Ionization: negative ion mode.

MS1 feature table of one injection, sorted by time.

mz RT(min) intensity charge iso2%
845.605 16.99 2.3e1 - -
1265.926 16.99 1.7e1 - -
102.936 16.99 1.3e1 - -
1238.882 17.00 1.9e1 - -
325.186 17.00 1.7e1 - -
577.450 17.01 4.0e1 - -
1225.896 17.01 3.5e1 - -
1211.891 17.02 4.2e1 - -
1297.905 17.02 3.4e1 1 -
1139.840 17.02 2.9e1 - -
910.715 17.02 2.4e1 - -
1238.882 17.02 1.9e1 - -
889.683 17.03 5.7e1 - -
977.772 17.03 4.4e1 - -
999.791 17.03 4.1e1 - -
725.532 17.03 3.8e1 - -
1150.874 17.03 3.2e1 - -
822.589 17.03 2.3e1 - -
682.495 17.03 1.6e1 - -
909.725 17.04 4.5e1 - -
1224.886 17.04 3.6e1 - -
242.176 17.04 3.5e1 - -
1099.820 17.04 3.3e1 - -
1338.015 17.04 3.3e1 - -
1005.780 17.04 3.1e1 - -
926.229 17.04 3.0e1 - -
1152.842 17.04 2.6e1 - -
395.266 17.04 2.5e1 - -
1166.863 17.04 2.2e1 - -
929.675 17.05 5.7e1 1 -
1049.797 17.05 5.1e1 - -
1282.935 17.05 5.0e1 - -
1131.851 17.05 4.7e1 - -
993.762 17.05 4.6e1 - -
1137.852 17.05 4.5e1 - -
1011.793 17.05 4.0e1 - -
1352.969 17.05 3.8e1 - -
1153.845 17.05 3.4e1 - -
1127.815 17.05 2.8e1 - -
832.606 17.05 2.7e1 - -
890.670 17.05 2.6e1 - -
760.608 17.05 2.4e1 - -
1323.943 17.05 2.2e1 - -
1041.785 17.05 1.8e1 - -
1267.929 17.06 5.7e1 1 -
101.933 17.06 5.5e1 - -
113.927 17.06 5.2e1 - -
1210.895 17.06 5.1e1 - -
1161.874 17.06 5.0e1 1 -
999.807 17.06 4.3e1 - -
574.441 17.06 3.9e1 - -
1700.216 17.06 3.5e1 1 -
1239.899 17.06 3.4e1 - -
1338.999 17.06 3.4e1 - -
453.328 17.06 2.9e1 - -
1254.932 17.06 2.6e1 - -
1009.794 17.06 2.5e1 - -
875.656 17.06 2.4e1 - -
1237.906 17.06 2.3e1 - -
1164.851 17.06 2.3e1 - -
954.789 17.06 2.2e1 - -
1312.910 17.06 1.7e1 - -
685.504 17.07 4.8e1 - -
713.177 17.07 3.8e1 - -
986.780 17.07 3.1e1 - -
1253.913 17.07 3.1e1 - -
1301.897 17.07 3.0e1 1 -
995.793 17.07 2.6e1 - -
182.990 17.07 1.4e1 - -
919.688 17.07 3.0e1 - -
1157.843 17.07 2.9e1 - -
1014.770 17.07 2.1e1 - -
169.878 17.07 1.8e1 - -
1144.855 17.08 2.8e1 - -
1142.875 17.08 2.7e1 - -
144.924 17.09 3.7e1 - -
602.389 17.09 1.9e1 - -
1076.788 17.09 1.7e1 - -
1180.859 17.09 1.6e1 - -
982.776 17.10 4.8e1 - -
1173.854 17.10 2.9e1 - -
125.931 17.11 2.6e1 - -
1227.915 17.11 1.6e1 - -
678.423 17.12 3.2e1 - -
1212.877 17.12 2.9e1 - -
885.677 17.12 2.5e1 - -
1023.766 17.12 2.1e1 - -
1145.849 17.12 4.7e1 - -
860.584 17.12 4.2e1 - -
685.490 17.12 3.9e1 - -
1141.861 17.12 3.5e1 - -
701.509 17.12 3.4e1 - -
613.431 17.12 2.6e1 - -
759.617 17.13 3.5e1 - -
1137.847 17.13 3.2e1 - -
1297.952 17.13 3.2e1 - -
1156.854 17.13 2.8e1 - -
904.684 17.13 2.6e1 - -
985.786 17.13 2.5e1 - -
1233.802 17.13 1.7e1 - -
